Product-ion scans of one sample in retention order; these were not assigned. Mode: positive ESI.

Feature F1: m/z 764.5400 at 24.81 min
183.989=0.23
496.413=0.04
577.636=0.09
578.491=0.09
579.510=0.55
623.572=0.11
728.527=0.13
729.500=0.30
730.531=0.31
746.509=1.00
747.458=0.16

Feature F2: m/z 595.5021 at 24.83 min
209.132=0.09
210.117=0.36
226.120=0.11
227.164=0.14
228.126=0.08
244.107=0.04
337.171=0.05
340.277=0.04
407.426=0.05
417.387=0.08
418.318=0.06
419.354=0.13
420.324=0.04
435.329=0.28
436.333=0.14
437.349=1.00
453.353=0.45
539.283=0.12
540.346=0.04
561.498=0.11
577.488=0.23
578.426=0.16

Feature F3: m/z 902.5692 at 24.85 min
510.381=0.07
753.496=0.05
834.010=0.05
846.236=0.05
864.997=0.05
866.506=0.26
884.613=1.00
885.704=0.11

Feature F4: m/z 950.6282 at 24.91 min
273.191=0.05
298.932=0.05
363.205=0.07
364.214=0.05
386.367=0.05
417.431=0.10
475.307=0.15
476.360=0.09
612.244=0.05
690.521=0.15
709.396=0.12
747.539=0.08
763.540=0.05
764.812=0.10
765.530=0.10
803.592=0.10
807.544=0.08
821.474=0.28
854.374=0.05
859.790=0.08
877.417=0.12
890.766=0.28
894.585=0.05
897.545=0.09
914.668=0.05
915.573=0.32
932.596=0.48
933.661=1.00

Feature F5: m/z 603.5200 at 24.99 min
145.050=0.08
161.072=0.06
163.094=0.11
164.097=0.08
175.080=0.07
189.105=0.07
239.177=0.15
240.161=0.13
263.218=0.07
265.203=0.15
271.211=0.09
272.205=0.11
289.238=0.13
290.208=0.15
291.205=0.06
314.263=0.08
319.254=0.06
321.253=0.06
328.228=0.07
345.266=0.36
346.266=0.63
347.269=0.24
528.507=0.10
529.497=0.12
546.502=0.06
547.411=0.07
585.453=0.08
603.526=1.00

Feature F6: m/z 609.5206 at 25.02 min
141.052=0.14
155.023=0.16
169.081=0.15
171.081=0.06
183.110=0.10
183.985=0.05
185.024=0.06
211.055=0.06
213.047=0.05
225.109=0.35
263.198=0.25
265.068=0.06
281.178=1.00
293.141=0.22
311.221=0.08
321.138=0.28
322.155=0.10
355.123=0.09
367.205=0.15
369.223=0.21
370.296=0.17
371.281=0.12
497.179=0.06
553.285=0.36
573.383=0.20
574.433=0.06
591.456=0.47
592.406=0.22

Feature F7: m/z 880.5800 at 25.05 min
183.964=0.11
283.010=0.13
599.544=0.08
620.617=0.07
621.512=0.63
623.513=0.04
695.566=0.07
739.628=0.04
751.475=0.06
821.473=0.07
836.596=0.05
844.575=0.14
845.489=0.08
852.698=0.08
862.565=1.00
863.626=0.13

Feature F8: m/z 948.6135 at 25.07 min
595.222=0.07
672.557=0.05
679.380=0.04
687.526=0.06
688.485=0.20
689.422=0.05
707.309=0.11
745.500=0.07
763.380=0.30
801.547=0.15
819.402=0.48
857.528=0.05
875.496=0.07
892.604=0.06
905.643=0.05
912.608=0.05
913.576=0.16
930.646=0.41
931.687=1.00

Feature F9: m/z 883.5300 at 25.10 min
282.960=0.48
601.523=0.22
623.514=1.00
641.512=0.06
865.512=0.08

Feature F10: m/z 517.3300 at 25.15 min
404.202=0.07
405.202=0.05
459.351=0.14
460.288=1.00
461.228=0.85
461.859=0.05

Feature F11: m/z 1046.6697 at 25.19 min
300.278=0.08
339.286=0.52
435.235=0.08
643.437=0.10
655.455=0.16
659.334=0.09
661.420=0.11
666.174=0.07
708.673=0.18
721.534=0.10
736.520=0.12
744.660=0.08
772.036=0.13
787.738=0.08
812.595=0.09
863.541=0.08
870.876=0.11
888.661=0.08
905.473=0.09
946.755=0.13
957.754=0.16
972.553=0.28
987.383=0.13
1000.961=0.24
1014.495=0.08
1021.207=0.16
1028.728=1.00
1029.796=0.13

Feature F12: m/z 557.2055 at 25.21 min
183.126=0.12
297.115=0.05
340.008=0.11
501.317=0.04
540.108=1.00

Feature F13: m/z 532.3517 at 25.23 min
291.130=0.05
420.202=0.06
474.267=0.20
475.261=0.25
476.260=1.00
477.299=0.06
497.409=0.09
513.412=0.07
514.370=0.25
515.384=0.21

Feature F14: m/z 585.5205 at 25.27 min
131.030=0.06
155.098=0.05
157.031=0.07
161.108=0.05
169.085=0.05
171.043=0.08
175.062=0.05
185.069=0.09
187.155=0.07
199.071=0.06
201.085=0.09
203.109=0.27
213.084=0.06
225.163=0.12
227.118=0.05
241.174=0.06
263.296=0.06
269.178=1.00
271.195=0.15
281.182=0.29
287.186=0.24
297.107=0.18
298.181=0.29
299.261=0.31
343.215=0.07
353.253=0.14
529.306=0.11
567.401=0.10

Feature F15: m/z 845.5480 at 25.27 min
171.118=0.04
184.073=1.00
185.077=0.08
203.180=0.05
261.033=0.07
269.225=0.17
283.016=0.11
287.235=0.14
403.183=0.05
404.192=0.05
459.247=0.06
557.588=0.04
585.527=0.08
659.959=0.04
779.168=0.04
803.501=0.04

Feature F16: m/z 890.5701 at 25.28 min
184.146=0.05
259.225=0.04
376.409=0.05
548.643=0.16
566.452=0.07
630.601=0.10
631.555=0.05
705.507=0.07
761.500=0.07
817.455=0.08
834.533=0.05
854.547=0.12
855.695=0.08
861.706=0.07
872.597=1.00
873.569=0.13
882.025=0.06

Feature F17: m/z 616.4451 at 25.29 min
265.253=0.08
269.319=0.05
270.330=0.08
277.254=0.10
279.207=0.06
321.278=0.06
327.210=0.34
328.273=0.89
329.247=1.00
330.259=0.22
333.301=0.13
334.279=0.05
340.359=0.07
341.289=0.09
342.328=0.07
345.370=0.07
515.330=0.10
541.492=0.08
542.536=0.07
543.373=0.07
559.349=0.06
560.413=0.14
580.436=0.09
581.494=0.13
597.776=0.07
598.449=0.46
599.343=0.36
607.637=0.31

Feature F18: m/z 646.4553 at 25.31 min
132.088=0.49
184.063=0.14
227.160=0.05
291.299=0.05
342.259=0.04
364.215=0.05
419.438=0.08
420.371=0.10
424.230=0.09
437.374=0.49
446.388=0.04
476.283=0.07
505.439=0.04
566.250=0.06
573.460=0.06
590.367=0.25
591.358=0.04
610.553=0.13
611.392=0.16
617.223=0.04
627.554=0.12
628.554=1.00
629.491=0.77
637.302=0.12
638.007=0.10

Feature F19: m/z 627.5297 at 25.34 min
145.088=0.07
163.048=0.09
173.057=0.08
175.052=0.08
187.077=0.07
189.075=0.08
201.077=0.08
203.105=0.10
215.133=0.06
247.173=0.10
265.189=0.33
269.167=0.09
271.187=0.17
289.198=0.17
321.242=0.09
327.255=0.08
339.240=1.00
340.245=0.21
341.261=0.91
342.250=0.31
343.258=0.17
345.239=0.71
371.262=0.06
553.492=0.11
571.450=0.08
609.437=0.09
610.302=0.07
627.521=0.81

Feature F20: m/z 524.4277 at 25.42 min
195.078=0.04
270.221=0.33
281.112=0.06
342.189=0.05
506.416=1.00
507.418=0.31

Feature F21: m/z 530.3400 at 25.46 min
270.253=0.04
389.276=0.07
408.273=0.05
409.297=0.09
417.123=0.04
473.281=0.31
474.288=0.59
475.246=0.28
511.451=0.06
512.386=0.21
513.326=1.00

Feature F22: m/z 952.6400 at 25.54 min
710.407=0.10
711.339=0.19
748.555=0.04
749.514=0.12
765.499=0.04
766.431=0.27
767.426=0.76
804.474=0.09
805.547=0.28
821.480=0.04
822.505=0.34
823.484=1.00
861.624=0.14
879.543=0.14
917.623=0.12
934.616=0.07
935.591=0.05

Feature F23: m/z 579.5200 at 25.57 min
123.067=0.06
135.032=0.09
136.033=0.07
137.067=0.08
149.101=0.07
150.157=0.07
151.081=0.10
163.164=0.05
164.135=0.06
165.109=0.08
166.196=0.06
222.241=0.06
239.195=0.44
240.206=0.56
241.196=0.18
247.251=0.16
248.201=0.22
249.203=0.08
265.225=0.75
266.238=1.00
267.217=0.46
321.271=0.17
322.270=0.37
323.276=0.18
504.504=0.11
505.497=0.27
523.447=0.27
561.456=0.31

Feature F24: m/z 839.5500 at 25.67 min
184.033=0.08
577.594=0.06
578.462=0.12
579.517=0.22
626.519=0.08
653.654=0.09
654.560=1.00
820.507=0.05
821.537=0.28
822.497=0.22

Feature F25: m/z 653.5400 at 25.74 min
145.034=0.15
157.036=0.13
159.050=0.16
169.060=0.13
171.064=0.17
173.071=0.13
183.073=0.11
185.085=0.17
187.080=0.12
197.067=0.11
199.084=0.12
201.094=0.17
203.095=0.12
211.115=0.13
213.089=0.14
265.195=0.24
267.224=0.13
297.215=0.11
339.261=0.31
341.280=0.87
342.285=1.00
343.279=0.25
367.242=0.13
368.244=0.22
371.276=0.37
597.385=0.15
635.485=0.15
653.542=0.73

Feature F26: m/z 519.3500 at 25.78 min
406.235=0.05
444.305=0.12
445.296=0.12
461.326=0.13
462.316=1.00
463.276=0.88
500.363=0.06
501.368=0.08

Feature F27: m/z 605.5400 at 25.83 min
135.116=0.04
136.063=0.02
149.101=0.02
151.075=0.02
163.077=0.02
165.157=0.02
247.210=0.07
248.198=0.09
249.278=0.03
265.219=0.35
266.207=0.41
267.192=0.16
321.229=0.08
322.232=0.10
323.246=0.07
530.502=0.05
531.496=0.11
549.522=0.05
587.473=0.05
605.541=1.00

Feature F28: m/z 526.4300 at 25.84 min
195.137=0.14
196.140=0.09
270.278=0.23
271.281=0.25
272.284=0.03
281.173=0.04
282.177=0.05
325.219=0.03
342.226=0.05
343.229=0.08
507.422=0.49
508.425=0.14
526.435=1.00

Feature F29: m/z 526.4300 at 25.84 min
270.264=0.15
271.266=0.18
343.225=0.05
507.465=1.00
508.447=0.25

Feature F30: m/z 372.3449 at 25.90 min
129.042=0.53
270.272=1.00
316.270=0.06
354.303=0.05

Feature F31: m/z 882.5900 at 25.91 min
183.990=0.12
283.007=0.14
287.074=0.04
506.469=0.06
508.504=0.04
577.583=0.08
600.761=0.04
601.615=0.04
603.691=0.08
621.511=0.04
622.515=0.32
623.530=0.18
625.613=0.04
658.492=0.04
669.592=0.09
822.800=0.06
836.444=0.05
846.502=0.19
847.520=0.08
854.479=0.20
864.561=1.00
865.460=0.12

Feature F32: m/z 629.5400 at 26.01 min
269.180=0.05
270.187=0.06
341.289=0.69
342.265=1.00
343.251=0.37

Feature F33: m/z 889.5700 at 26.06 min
342.301=0.04
343.256=0.05
627.552=0.18
628.590=0.29
629.537=1.00
630.194=0.07
871.570=0.11

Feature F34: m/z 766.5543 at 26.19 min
183.992=0.45
482.382=0.08
493.433=0.05
495.479=0.09
496.393=0.07
579.588=0.07
581.566=0.12
625.494=0.34
626.541=0.05
706.530=0.09
730.651=0.05
731.552=0.07
732.556=0.17
748.530=1.00
749.501=0.39
750.373=0.04

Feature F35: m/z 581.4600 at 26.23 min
237.111=0.04
270.278=0.78
271.281=0.48
281.137=0.03
337.199=0.04
338.202=0.03
563.447=0.08
581.458=1.00

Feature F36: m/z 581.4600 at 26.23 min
270.257=1.00
271.251=0.50
337.188=0.08
354.315=0.09
371.022=0.06
525.323=0.20
562.472=0.15
563.467=0.30

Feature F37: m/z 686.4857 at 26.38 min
175.100=0.09
193.133=0.07
228.159=1.00
347.169=0.05
403.215=0.15
459.299=0.29
613.410=0.05
668.587=0.04
669.496=0.58

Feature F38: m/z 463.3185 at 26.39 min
196.993=0.13
289.251=0.11
290.236=0.23
334.205=0.10
337.169=0.21
389.263=0.11
390.257=0.13
407.236=0.84
417.367=0.08
425.296=0.18
427.422=0.13
435.358=0.12
445.362=1.00
446.286=0.43
448.276=0.31

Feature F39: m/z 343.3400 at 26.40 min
314.340=0.35
315.344=0.79
324.325=0.14
325.328=0.35
343.339=1.00

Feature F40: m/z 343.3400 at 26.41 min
314.335=0.58
315.347=1.00
324.314=0.32
325.294=0.65
343.340=0.16

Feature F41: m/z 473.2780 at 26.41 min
211.051=0.04
305.092=0.09
361.154=0.52
373.268=0.04
417.216=1.00
427.315=0.13
473.279=0.07

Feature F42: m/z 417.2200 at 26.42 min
119.085=0.08
120.088=0.05
211.051=0.38
305.092=1.00
361.155=0.91
417.215=0.28

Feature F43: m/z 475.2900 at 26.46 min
136.999=0.06
155.009=0.07
251.046=0.23
269.092=0.08
306.096=0.06
307.108=0.77
328.232=0.06
338.222=0.05
362.158=0.13
363.169=1.00
374.273=0.06
401.220=0.06
418.218=0.08
419.230=0.82
428.318=0.18
429.322=0.05

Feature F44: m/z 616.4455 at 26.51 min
257.230=0.05
271.191=0.07
285.250=0.04
289.268=0.04
298.338=0.06
327.256=0.59
328.266=0.30
331.332=0.05
339.280=0.07
340.381=0.07
341.281=1.00
342.301=0.46
345.240=0.14
359.258=0.06
404.255=0.05
459.363=0.05
460.381=0.11
529.332=0.09
542.448=0.06
559.433=0.05
560.313=0.14
570.363=0.07
573.452=0.05
580.504=0.06
581.420=0.12
598.338=0.92
599.324=0.32
607.495=0.27

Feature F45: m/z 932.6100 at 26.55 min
286.960=0.35
287.940=0.06
525.404=0.06
581.459=0.05
583.445=0.07
635.386=0.08
637.683=0.06
648.312=0.06
672.548=0.17
673.591=0.06
691.437=0.14
729.398=0.20
747.424=0.35
785.462=0.16
803.523=0.10
833.565=0.06
839.507=0.06
841.623=0.11
870.677=0.06
876.637=0.24
886.713=0.08
896.640=0.15
897.591=0.10
900.567=0.09
903.594=0.08
904.761=0.09
914.654=1.00
915.490=0.19

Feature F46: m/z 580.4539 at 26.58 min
270.229=1.00
271.246=0.05
337.178=0.07
562.446=0.29

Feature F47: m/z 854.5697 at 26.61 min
183.993=0.42
259.098=0.24
377.220=0.05
526.430=0.11
529.418=0.04
544.302=1.00
577.723=0.06
578.763=0.05
579.488=0.08
627.541=0.05
628.573=0.10
655.579=0.45
669.591=0.14
713.512=0.07
753.457=0.04
794.563=0.15
799.510=0.08
818.660=0.11
819.664=0.11
835.700=0.10
836.580=1.00
837.621=0.43

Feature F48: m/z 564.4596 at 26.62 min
270.206=1.00
321.127=0.21
546.418=0.51
547.381=0.07

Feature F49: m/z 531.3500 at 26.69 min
457.298=0.09
474.303=0.19
475.242=0.20
513.316=1.00
513.963=0.06

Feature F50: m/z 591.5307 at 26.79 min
123.046=0.01
135.084=0.03
137.092=0.03
149.044=0.02
151.083=0.02
163.066=0.02
165.115=0.02
235.252=0.01
239.155=0.04
247.202=0.06
251.203=0.03
253.184=0.11
261.220=0.02
265.223=0.28
267.211=0.02
279.227=0.11
309.217=0.01
321.247=0.07
335.271=0.03
475.355=0.01
517.484=0.06
535.354=0.04
555.383=0.02
573.478=0.06
574.418=0.07
591.538=1.00

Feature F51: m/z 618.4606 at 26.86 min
135.099=0.13
149.068=0.10
247.194=0.12
261.259=0.16
265.207=0.89
266.232=0.19
279.227=0.98
280.222=0.33
293.257=0.08
321.312=0.21
335.258=0.41
336.326=0.14
341.317=0.21
342.284=0.45
343.273=0.32
344.386=0.09
363.134=0.13
489.230=0.12
531.390=0.48
543.541=0.32
544.501=0.28
545.459=0.09
561.682=0.09
562.524=0.12
583.410=0.10
599.638=0.16
600.481=1.00
601.368=0.65

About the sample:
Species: Homo sapiens
Acquired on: LTQ Orbitrap Velos
Preparation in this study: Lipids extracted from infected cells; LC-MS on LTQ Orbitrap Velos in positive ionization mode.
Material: cells
Dose: MOI 5
Strain: 2B4
Treatment: icSARS-CoV infection
Time: 72 h post-infection
Method: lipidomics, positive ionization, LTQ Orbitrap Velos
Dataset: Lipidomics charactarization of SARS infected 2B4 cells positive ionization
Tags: proteomics
Repository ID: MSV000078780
